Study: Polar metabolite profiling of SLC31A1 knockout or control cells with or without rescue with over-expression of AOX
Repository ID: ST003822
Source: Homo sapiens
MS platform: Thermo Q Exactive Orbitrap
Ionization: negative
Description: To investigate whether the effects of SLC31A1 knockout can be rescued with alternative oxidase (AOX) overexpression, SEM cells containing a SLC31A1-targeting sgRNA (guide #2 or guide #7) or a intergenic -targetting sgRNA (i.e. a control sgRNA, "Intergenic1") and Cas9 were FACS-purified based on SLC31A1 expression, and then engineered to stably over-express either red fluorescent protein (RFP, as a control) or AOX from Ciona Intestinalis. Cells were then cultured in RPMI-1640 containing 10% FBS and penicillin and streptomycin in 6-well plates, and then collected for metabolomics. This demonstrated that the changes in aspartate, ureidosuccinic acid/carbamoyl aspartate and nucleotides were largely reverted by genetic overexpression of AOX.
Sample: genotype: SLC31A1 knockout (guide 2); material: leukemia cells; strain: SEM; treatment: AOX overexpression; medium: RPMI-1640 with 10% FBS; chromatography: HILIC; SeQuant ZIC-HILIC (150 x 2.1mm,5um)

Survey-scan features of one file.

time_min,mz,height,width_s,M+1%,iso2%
11.41,221.939,2.9e5,9,-,-
11.41,235.027,2.8e5,13,-,-
11.41,345.059,2.8e5,21,-,-
11.41,340.983,2.7e5,11,8,-
11.41,245.011,2.5e5,9,-,-
11.41,418.960,2.5e5,9,15,-
11.41,261.006,2.2e5,11,-,-
11.41,338.967,1.9e5,14,-,-
11.41,202.942,1.8e5,12,-,-
11.41,154.947,1.7e5,14,-,-
11.41,149.955,1.6e5,11,-,-
11.41,186.965,1.4e5,18,-,-
11.41,320.995,1.3e5,9,-,-
11.41,375.058,1.3e5,19,-,-
11.41,382.052,1.1e5,17,-,-
11.41,301.069,1.1e5,9,-,-
11.41,429.059,1.1e5,11,35,-
11.41,322.011,9.8e4,6,-,-
11.41,165.097,9.0e4,15,-,-
11.41,244.015,8.6e4,8,-,-
11.41,173.026,8.3e4,9,-,-
11.41,131.999,7.9e4,8,-,-
11.41,416.944,7.7e4,11,-,-
11.43,651.078,7.8e4,11,55,-
11.43,128.968,7.2e5,14,15,19
11.43,321.009,2.5e5,21,-,-
11.43,165.033,1.7e5,14,-,-
11.43,96.009,1.4e5,72,-,-
11.43,88.979,1.2e5,6,-,-
11.43,88.983,1.1e5,11,-,-
11.43,251.077,1.1e5,8,-,-
11.43,419.068,9.4e4,7,-,-
11.43,411.079,7.6e4,47,-,-
11.45,531.032,7.6e4,12,-,-
11.46,409.044,3.8e5,20,-,-
11.46,88.966,3.0e5,14,-,-
11.46,222.936,2.7e5,10,-,-
11.46,200.953,2.6e5,14,-,-
11.46,200.965,2.3e5,18,-,-
11.46,254.991,2.1e5,15,-,-
11.46,300.914,1.6e5,9,-,-
11.46,467.086,1.5e5,17,11,-
11.46,226.932,1.5e5,8,-,-
11.46,305.063,1.5e5,12,-,-
11.46,262.025,1.2e5,11,-,-
11.46,88.993,1.1e5,8,-,-
11.46,376.895,1.1e5,9,-,-
11.46,364.021,1.0e5,10,-,-
11.46,197.999,9.4e4,12,-,-
11.48,277.018,1.0e5,20,-,-
11.48,88.985,5.1e5,14,-,-
11.48,204.999,5.1e5,18,-,-
11.48,88.992,2.0e5,9,-,-
11.48,215.056,1.8e5,20,-,-
11.48,201.041,1.4e5,21,-,-
11.48,155.035,1.3e5,21,-,-
11.48,201.052,1.0e5,20,-,-
11.48,397.042,9.4e4,14,-,-
11.48,461.095,8.9e4,44,-,-
11.51,257.982,1.2e6,5,-,-
11.51,87.009,8.0e5,12,-,-
11.51,422.027,5.9e5,5,-,-
11.51,379.033,5.3e5,3,-,-
11.51,396.961,4.4e5,3,-,-
11.51,335.007,3.6e5,5,-,-
11.51,110.970,2.9e5,21,-,-
11.51,161.027,2.3e5,15,-,-
11.51,137.036,2.0e5,387,-,-
11.51,72.993,1.9e5,15,-,-
11.51,228.997,1.6e5,5,-,-
11.51,378.036,1.6e5,5,-,-
11.51,78.959,1.5e5,20,-,-
11.51,307.989,1.4e5,5,-,-
11.51,424.055,1.4e5,17,-,-
11.51,232.015,1.3e5,4,-,-
11.51,323.007,1.3e5,3,-,-
11.51,350.976,1.2e5,3,-,-
11.51,137.024,1.2e5,259,-,-
11.51,209.020,1.2e5,8,-,-
11.51,166.975,1.1e5,11,-,-
11.51,318.980,1.1e5,6,-,-
11.51,231.051,1.0e5,21,-,-
11.51,483.044,9.0e4,5,-,-
11.51,123.056,7.8e4,21,-,-
11.53,273.006,2.5e5,6,-,-
11.53,393.048,1.9e5,5,-,-
11.53,291.017,1.1e5,4,-,-
11.53,364.053,2.1e5,13,35,-
11.53,408.047,1.3e5,15,-,-
11.53,250.950,7.7e4,5,-,-
11.55,538.085,1.2e5,12,-,-
11.56,203.020,8.9e5,17,9,-
11.56,100.988,3.7e5,5,-,-
11.56,153.990,2.0e5,9,-,-
11.56,611.151,1.6e5,17,-,-
11.56,165.033,1.1e5,9,-,-
11.58,112.988,3.4e5,5,-,-
11.58,210.973,3.2e5,29,-,-
11.58,588.076,1.4e5,12,-,-
11.58,406.044,7.6e4,34,-,-
11.60,288.950,2.1e5,31,-,-
11.60,452.082,1.7e5,12,-,-
11.61,99.009,6.9e5,287,-,-
11.61,265.020,4.8e5,3,-,-
11.61,425.095,4.4e5,41,23,-
11.61,231.015,2.6e5,21,-,-
11.61,617.157,2.6e5,13,22,-
11.61,142.015,2.3e5,23,-,-
11.61,235.010,1.8e5,11,-,-
11.61,391.033,1.8e5,22,-,-
11.61,363.094,1.7e5,12,-,-
11.61,269.015,9.2e4,18,-,-
11.61,175.017,9.1e4,8,-,-
11.61,281.015,9.1e4,9,-,-
11.61,159.030,8.4e4,21,-,-
11.61,170.995,7.9e4,15,-,-
11.61,383.065,7.5e4,11,-,-
11.61,225.538,7.5e4,10,-,-
11.64,186.005,4.2e5,15,-,-
11.64,336.058,2.2e5,26,-,-
11.64,143.035,1.0e5,14,-,-
11.64,157.014,9.1e4,14,-,-
11.64,209.976,8.0e4,12,-,-
11.64,185.987,7.6e4,23,-,-
11.66,96.960,1.5e6,6,-,-
11.66,308.979,4.0e5,17,-,-
11.66,272.041,2.0e5,12,21,-
11.66,187.025,1.4e5,32,-,-
11.66,118.942,1.2e5,9,-,-
11.66,145.051,1.1e5,20,-,-
11.66,78.958,9.6e4,12,-,-
11.66,304.983,9.1e4,9,-,-
11.66,261.073,7.9e4,14,-,-
11.66,308.073,7.5e4,11,-,-
11.69,123.009,2.4e5,20,-,-
11.69,347.026,2.2e5,14,-,-
11.69,459.079,1.0e5,13,-,-
11.69,611.114,9.5e4,14,-,-
11.69,146.046,9.3e4,15,-,-
11.69,328.980,8.1e4,11,-,-
11.69,336.065,7.7e4,21,-,-
11.71,293.052,4.3e5,17,-,-
11.71,217.036,5.3e5,18,-,-
11.71,124.017,5.2e5,12,-,-
11.71,211.002,1.7e5,23,-,-
11.71,320.063,1.2e5,18,10,-
11.71,467.068,1.1e5,11,-,-
11.71,460.052,8.1e4,9,-,-
11.71,170.010,7.9e4,15,-,-
11.74,108.004,8.7e5,6,-,-
11.74,313.004,8.1e5,37,-,-
11.74,513.091,4.7e5,14,17,-
11.74,365.037,2.9e5,18,18,-
11.74,125.024,2.8e5,29,-,-
11.74,312.008,1.9e5,34,-,-
11.74,261.025,1.6e5,14,-,-
11.74,78.959,1.4e5,11,-,-
11.74,390.982,1.3e5,43,24,-
11.74,512.095,1.0e5,15,-,-
11.74,166.055,9.4e4,15,-,-
11.74,363.057,9.3e4,27,-,-
11.74,448.079,8.7e4,18,-,-
11.74,154.008,8.2e4,9,-,-
11.76,351.038,3.9e5,12,15,-
11.76,350.042,8.3e4,13,-,-
11.76,439.054,3.3e5,10,15,-
11.76,449.075,2.3e5,14,-,-
11.76,233.030,2.1e5,18,-,-
11.76,511.075,1.3e5,15,-,-
11.76,463.987,1.1e5,15,-,-
11.76,215.020,1.0e5,11,-,-
11.76,539.985,9.8e4,6,-,-
11.76,247.057,7.6e4,5,-,-
11.78,362.085,7.6e5,12,-,-
11.79,504.931,1.3e5,12,-,-
11.79,172.025,9.4e4,15,-,-
11.79,419.084,9.0e4,20,-,-
11.79,288.918,8.3e4,6,-,-
11.79,143.072,8.2e4,11,-,-
11.79,150.002,8.1e4,29,-,-
11.81,197.964,1.9e5,11,-,-
11.81,124.998,1.0e5,11,-,-
11.81,227.202,9.7e4,17,-,-
11.81,229.036,9.5e4,9,-,-
11.81,300.037,9.4e4,26,-,-
11.81,251.962,9.2e4,10,-,-
11.81,409.064,8.8e4,4,-,-
11.84,197.976,1.2e6,12,-,-
11.84,153.990,7.1e5,12,-,-
11.84,125.007,6.8e5,20,-,-
11.84,154.003,4.8e5,12,-,-
11.84,482.962,3.4e5,15,-,-
11.84,318.047,2.9e5,33,-,-
11.84,154.994,2.8e5,17,-,-
11.84,139.994,2.4e5,17,-,-
11.84,351.058,2.0e5,13,-,-
11.84,198.009,1.9e5,5,-,-
11.84,167.989,1.5e5,17,-,-
11.84,305.064,1.4e5,9,-,-
11.84,110.000,1.3e5,12,-,-
